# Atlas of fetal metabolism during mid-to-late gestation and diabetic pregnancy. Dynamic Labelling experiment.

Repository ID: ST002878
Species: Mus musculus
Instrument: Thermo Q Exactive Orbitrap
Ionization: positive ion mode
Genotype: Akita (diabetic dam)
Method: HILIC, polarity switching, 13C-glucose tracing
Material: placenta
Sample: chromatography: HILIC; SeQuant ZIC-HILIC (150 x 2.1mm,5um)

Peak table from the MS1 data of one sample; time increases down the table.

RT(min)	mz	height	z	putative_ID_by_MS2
0.30	95.0857	8.3e4	-	C7H11+
0.64	113.1154	3.5e5	-
0.82	118.0861	1.2e5	-
0.93	88.0760	7.3e4	-
0.98	113.1154	3.5e5	-
1.21	118.0861	1.2e5	-
1.54	487.2950	1.1e5	-
1.59	234.0763	5.9e5	-
1.59	836.5407	1.0e5	-
1.70	485.2878	4.9e5	-
1.70	502.3143	3.4e5	-
1.70	768.5496	1.5e5	-
1.70	95.0857	1.3e5	-	C7H11+
1.75	310.3090	2.9e6	1
1.75	806.5662	1.4e6	1
1.75	226.2158	1.0e6	1
1.75	591.5800	1.0e6	1
1.75	338.3402	1.0e6	1
1.75	156.1378	9.6e5	-
1.75	109.1012	9.6e5	1
1.75	808.5809	9.1e5	1
1.75	312.3242	8.4e5	-
1.75	118.0650	7.3e5	-
1.75	114.0912	7.3e5	-
1.75	128.1067	4.7e5	-
1.75	780.5495	4.5e5	1
1.75	170.1170	4.2e5	-
1.75	107.0855	4.0e5	-
1.75	165.1633	3.8e5	-
1.75	153.0905	3.6e5	-
1.75	756.5501	3.5e5	-
1.75	196.1689	3.3e5	-
1.75	167.1425	3.3e5	-
1.75	125.0958	3.2e5	-
1.75	182.1534	3.0e5	-
1.75	188.1273	2.9e5	-
1.75	135.0800	2.7e5	-
1.75	133.1008	2.5e5	-
1.75	832.5797	2.5e5	1
1.75	804.5480	2.5e5	-
